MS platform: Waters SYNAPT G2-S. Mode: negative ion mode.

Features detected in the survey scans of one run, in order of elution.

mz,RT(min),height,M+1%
483.094,4.90,5.7e2,-
160.040,4.91,6.9e2,-
534.841,4.91,5.5e2,-
348.086,4.93,2.8e3,14
224.939,4.93,9.3e2,-
518.869,4.93,9.2e2,-
496.179,4.93,6.0e2,-
452.922,4.95,2.4e3,-
370.069,4.95,1.1e3,-
392.050,4.95,6.5e2,-
458.155,4.98,1.0e3,-
436.172,4.98,1.0e3,-
418.161,4.98,6.6e2,-
434.915,4.99,4.9e2,-
374.906,4.99,3.9e2,-
588.240,5.01,8.9e2,45
654.841,5.01,5.1e2,17
242.943,5.04,3.3e3,-
366.929,5.04,5.5e2,-
218.982,5.04,3.7e2,-
237.078,5.04,3.6e2,-
207.012,5.06,3.1e3,12
440.888,5.06,4.1e2,-
446.905,5.08,1.2e3,-
293.064,5.08,1.1e3,-
261.124,5.08,6.7e2,-
461.108,5.08,5.3e2,-
253.050,5.08,4.5e2,-
592.873,5.10,4.8e2,-
650.866,5.10,4.4e2,-
391.137,5.11,6.2e2,-
447.190,5.13,1.3e3,-
192.067,5.13,6.5e2,-
469.171,5.13,4.7e2,-
524.890,5.13,4.2e2,-
428.900,5.13,3.7e2,-
301.119,5.13,3.6e2,-
349.165,5.16,5.6e2,-
172.098,5.16,5.5e2,-
765.384,5.18,2.1e3,38
833.371,5.18,1.1e3,-
304.913,5.18,9.1e2,-
254.101,5.18,9.0e2,-
811.389,5.18,5.5e2,-
270.066,5.18,4.8e2,-
801.362,5.18,4.4e2,-
404.191,5.18,3.8e2,-
355.173,5.19,3.7e3,18
208.096,5.19,1.1e3,-
423.160,5.19,7.8e2,-
491.148,5.19,5.0e2,-
372.176,5.19,4.1e2,-
178.949,5.19,3.8e2,-
390.170,5.21,4.0e2,-
382.894,5.23,6.5e2,-
257.140,5.23,5.7e2,-
175.960,5.23,4.7e2,-
307.113,5.24,6.0e2,-
654.846,5.24,4.9e2,-
308.099,5.24,4.7e2,-
243.123,5.26,3.6e3,17
265.106,5.26,2.2e3,16
290.047,5.26,2.1e3,-
333.093,5.26,7.5e2,-
222.061,5.26,5.6e2,-
518.227,5.26,5.0e2,-
401.080,5.26,5.0e2,-
461.205,5.26,4.1e2,-
374.164,5.28,7.5e2,-
184.099,5.30,4.7e2,-
146.961,5.31,1.3e3,-
284.079,5.31,6.1e2,-
229.145,5.31,5.1e2,-
131.062,5.34,1.2e3,-
530.277,5.34,1.2e3,27
364.179,5.38,1.8e3,17
292.078,5.38,4.6e2,-
496.035,5.39,4.1e2,-
338.082,5.41,1.8e3,26
542.044,5.41,1.1e3,-
286.061,5.41,6.6e2,-
400.052,5.41,5.7e2,-
240.931,5.41,4.1e2,-
427.205,5.43,2.2e3,-
158.119,5.43,1.8e3,-
406.069,5.43,1.4e3,-
474.057,5.43,1.4e3,-
260.067,5.43,1.1e3,-
332.066,5.43,1.0e3,-
130.087,5.43,9.8e2,-
610.030,5.43,8.8e2,-
428.051,5.43,7.6e2,-
354.047,5.43,7.2e2,-
495.190,5.43,7.2e2,-
490.023,5.43,7.1e2,-
360.065,5.43,5.2e2,-
422.035,5.43,4.7e2,-
563.179,5.43,4.1e2,-
625.996,5.43,3.7e2,-
241.108,5.44,1.2e3,-
359.124,5.44,1.1e3,-
263.090,5.44,8.4e2,-
403.087,5.44,5.0e2,-
130.967,5.46,2.6e3,-
705.314,5.46,4.8e2,-
392.884,5.46,3.7e2,-
615.345,5.48,3.8e3,36
243.123,5.48,8.8e2,-
637.326,5.48,8.0e2,-
206.082,5.48,6.2e2,-
195.064,5.50,2.2e3,-
173.082,5.50,1.4e3,-
263.051,5.50,6.5e2,-
308.916,5.50,3.8e2,-
226.877,5.50,3.8e2,-
238.931,5.52,6.2e2,-
111.082,5.52,5.4e2,-
114.990,5.52,4.2e2,-
256.910,5.52,4.1e2,-
368.890,5.52,3.9e2,-
314.908,5.52,3.8e2,-
439.048,5.54,5.9e2,-
310.930,5.56,2.0e3,-
172.098,5.56,8.0e2,-
360.912,5.56,7.2e2,-
330.914,5.56,4.2e2,-
240.085,5.56,3.9e2,-
296.093,5.58,1.4e3,-
588.896,5.58,1.3e3,-
274.111,5.58,1.1e3,-
196.135,5.58,1.1e3,-
445.076,5.58,1.1e3,-
535.046,5.58,7.2e2,-
467.059,5.58,7.0e2,-
364.081,5.58,6.4e2,-
240.124,5.58,5.7e2,-
309.101,5.58,5.2e2,-
512.852,5.58,3.7e2,-
306.918,5.59,5.9e2,-
534.845,5.59,5.2e2,-
444.865,5.59,4.9e2,-
199.054,5.59,3.8e2,-
253.051,5.61,2.3e3,20
162.026,5.61,1.6e3,-
354.989,5.61,1.1e3,19
335.022,5.61,7.0e2,-
177.050,5.63,3.4e3,12
520.909,5.63,1.6e3,-
534.875,5.63,4.0e2,-
249.963,5.64,5.8e2,-
164.928,5.64,4.6e2,-
447.091,5.68,2.2e3,19
469.074,5.68,1.1e3,-
537.061,5.68,1.0e3,-
363.018,5.68,5.9e2,-
271.061,5.68,5.2e2,-
363.181,5.68,5.1e2,-
502.897,5.68,3.6e2,-
372.067,5.71,1.3e3,-
440.054,5.71,1.3e3,-
88.041,5.71,1.2e3,-
508.042,5.71,9.1e2,-
294.052,5.71,7.9e2,-
462.035,5.71,6.1e2,-
434.037,5.71,4.6e2,-
394.048,5.71,4.4e2,-
508.222,5.71,4.3e2,-
576.027,5.71,4.2e2,-
528.262,5.72,3.2e3,30
596.249,5.72,6.2e2,-
395.207,5.72,4.9e2,-
164.072,5.72,3.8e2,-
299.120,5.74,5.6e2,-
349.151,5.74,3.9e2,-
388.911,5.76,3.7e2,-
349.002,5.78,9.1e2,-
204.066,5.78,8.3e2,-
348.147,5.78,6.0e2,-
496.884,5.79,3.8e2,-
269.045,5.81,1.1e3,19
239.091,5.81,4.6e2,-
512.268,5.83,4.0e3,34
580.254,5.83,9.2e2,-
383.127,5.83,7.5e2,-
245.093,5.83,6.4e2,-
217.108,5.83,4.1e2,-
654.846,5.83,3.8e2,-
285.170,5.84,1.7e3,-
353.158,5.84,6.0e2,-
383.169,5.84,3.7e2,-
232.925,5.86,4.9e2,-
244.887,5.86,4.5e2,-
477.177,5.86,3.7e2,-
262.929,5.89,4.7e2,-
656.885,5.89,3.9e2,-
354.137,5.91,1.2e3,-
162.026,5.91,6.1e2,-
499.159,5.91,3.8e2,-
179.028,5.92,1.4e3,-
379.212,5.92,1.2e3,-
385.186,5.92,8.9e2,-
137.025,5.92,4.7e2,-
388.995,5.94,2.9e3,19
275.104,5.94,2.6e3,13
343.090,5.94,1.0e3,-
178.020,5.94,1.0e3,-
361.222,5.94,7.8e2,-
193.044,5.94,7.3e2,-
793.331,5.94,6.9e2,-
179.074,5.94,4.9e2,-
734.237,5.96,1.3e3,-
659.151,5.96,8.5e2,-
447.092,5.98,1.9e3,17
523.176,5.98,1.6e3,35
666.251,5.98,1.6e3,-
367.012,5.98,1.5e3,-
591.163,5.98,1.3e3,-
469.073,5.98,1.1e3,-
405.212,5.98,1.0e3,-
244.062,5.98,6.5e2,-
202.091,5.99,1.5e3,-
131.062,5.99,6.1e2,-
338.064,5.99,5.9e2,-
581.190,5.99,4.6e2,-
260.931,6.01,5.1e2,-
339.869,6.01,4.9e2,-
178.933,6.01,4.3e2,-
271.059,6.01,4.1e2,-
440.987,6.01,3.8e2,-
582.272,6.03,3.9e3,41
604.267,6.03,3.5e3,32
536.280,6.03,3.1e3,-
636.242,6.03,2.5e3,-
506.270,6.03,2.5e3,32
351.017,6.03,2.4e3,18
672.253,6.03,1.6e3,-
484.288,6.03,1.1e3,-
144.045,6.03,1.0e3,-
650.256,6.03,9.3e2,-
372.998,6.03,6.5e2,-
381.191,6.03,5.7e2,-
267.088,6.03,4.6e2,-
520.222,6.03,3.7e2,-
364.997,6.04,8.0e2,-
513.268,6.04,6.5e2,-
251.092,6.04,4.8e2,-
279.123,6.04,3.7e2,-
255.070,6.07,1.3e3,-
241.087,6.07,5.8e2,-
172.958,6.07,4.9e2,-
135.046,6.07,3.9e2,-
439.100,6.09,2.9e3,19
257.082,6.09,1.7e3,15
507.088,6.09,9.2e2,-
389.031,6.09,9.2e2,-
485.106,6.09,7.1e2,-
427.006,6.09,5.4e2,-
149.061,6.09,5.0e2,-
575.072,6.09,4.5e2,-
157.012,6.09,4.1e2,-
343.025,6.11,3.2e3,13
389.217,6.11,1.1e3,-
359.020,6.11,1.0e3,-
696.368,6.11,5.7e2,31
383.170,6.11,5.0e2,-
261.134,6.11,4.8e2,-
269.045,6.12,3.8e3,18
370.983,6.12,1.9e3,17
438.971,6.12,1.0e3,31
209.095,6.14,2.6e3,-
423.075,6.14,1.9e3,20
397.095,6.14,1.5e3,-
219.060,6.14,6.2e2,-
419.205,6.14,5.9e2,-
745.327,6.14,4.5e2,-
367.049,6.16,1.1e3,27
373.036,6.16,5.4e2,-
836.365,6.16,4.1e2,-
235.064,6.16,4.0e2,-
154.947,6.18,8.0e2,-
383.206,6.18,4.1e2,-
534.843,6.18,3.6e2,-
566.237,6.19,1.5e3,-
367.213,6.19,7.9e2,-
303.138,6.19,7.8e2,-
435.200,6.19,5.4e2,-
121.030,6.19,5.4e2,-
495.223,6.19,5.2e2,-
308.097,6.19,4.7e2,-
666.253,6.21,3.2e3,27
734.239,6.21,2.7e3,25
786.333,6.21,2.6e3,44
802.225,6.21,1.6e3,-
482.200,6.21,8.9e2,43
309.132,6.21,8.2e2,-
363.182,6.21,7.4e2,-
343.139,6.23,1.8e3,-
381.106,6.23,1.8e3,-
163.061,6.23,1.4e3,-
403.089,6.23,1.3e3,-
393.064,6.23,1.2e3,-
363.180,6.23,8.1e2,-
354.155,6.23,6.2e2,-
191.074,6.23,5.4e2,-
385.186,6.26,3.6e3,18
545.278,6.26,1.6e3,-
453.174,6.26,1.3e3,-
525.270,6.26,1.2e3,-
388.180,6.26,7.9e2,-
169.123,6.26,5.0e2,-
272.882,6.26,4.3e2,-
237.112,6.26,3.9e2,-
300.088,6.27,1.2e3,-
367.175,6.27,7.8e2,-
213.114,6.27,6.3e2,-
208.073,6.29,1.4e3,-
714.313,6.29,1.4e3,-
426.194,6.29,6.0e2,-
668.306,6.29,5.2e2,-
368.180,6.29,3.8e2,-
281.248,6.29,3.6e2,-
277.066,6.31,3.3e3,-
125.097,6.31,2.0e3,-
345.054,6.31,1.7e3,-
577.303,6.31,1.4e3,21
271.050,6.31,1.3e3,-
413.040,6.31,1.2e3,-
543.262,6.31,1.0e3,30
339.036,6.31,6.1e2,-
289.071,6.31,5.6e2,-
169.087,6.31,5.1e2,-
1106.545,6.31,3.8e2,-
377.070,6.32,1.9e3,18
531.261,6.32,9.5e2,-
324.119,6.32,5.8e2,-
205.050,6.32,5.3e2,-
508.239,6.32,5.2e2,-
528.262,6.34,3.6e3,28
612.281,6.34,2.6e3,25
353.033,6.34,1.2e3,-
366.101,6.34,6.3e2,-
328.046,6.34,6.0e2,-
596.250,6.34,5.8e2,-
279.125,6.34,5.4e2,-
333.008,6.34,4.0e2,-
209.039,6.36,1.4e3,-
354.137,6.36,1.1e3,-
138.020,6.36,1.1e3,-
648.240,6.36,9.5e2,-
250.055,6.36,7.9e2,-
766.535,6.36,6.0e2,-
387.202,6.36,5.2e2,-
239.091,6.36,4.9e2,-
124.007,6.36,3.7e2,-
716.221,6.38,4.3e2,-
712.227,6.39,3.5e3,38
848.201,6.39,1.3e3,-
922.204,6.39,1.1e3,-
350.106,6.39,1.0e3,-
383.043,6.39,5.8e2,-
818.170,6.39,4.4e2,-
392.157,6.39,3.7e2,-
854.217,6.41,2.5e3,33
780.214,6.41,1.9e3,45
381.227,6.41,1.6e3,-
466.165,6.41,1.5e3,-
734.212,6.41,1.3e3,-
682.192,6.41,1.0e3,37
636.190,6.41,9.6e2,-
568.204,6.41,8.1e2,49
654.201,6.41,7.5e2,-
776.199,6.41,7.0e2,-
613.199,6.41,6.1e2,-
604.253,6.41,5.1e2,-
1177.497,6.41,4.9e2,-
663.181,6.41,4.3e2,-
536.265,6.44,3.9e3,24
578.239,6.44,3.0e3,-
356.154,6.44,2.2e3,-
1047.524,6.44,2.0e3,58
666.223,6.44,1.6e3,45
473.143,6.44,1.5e3,-
552.261,6.44,1.2e3,-
640.227,6.44,1.1e3,-
409.187,6.44,5.1e2,-
626.296,6.46,2.5e3,33
397.059,6.46,7.9e2,-
1136.519,6.46,4.3e2,-
681.192,6.46,3.6e2,-
517.243,6.47,4.0e3,-
1067.527,6.47,3.6e3,70
514.897,6.47,3.6e3,-
614.207,6.47,3.2e3,37
516.149,6.47,3.0e3,-
542.278,6.47,2.8e3,32
1113.523,6.47,2.3e3,56
1181.509,6.47,1.5e3,-
1083.488,6.47,1.3e3,-
1082.486,6.47,6.8e2,-
515.000,6.49,3.9e3,-
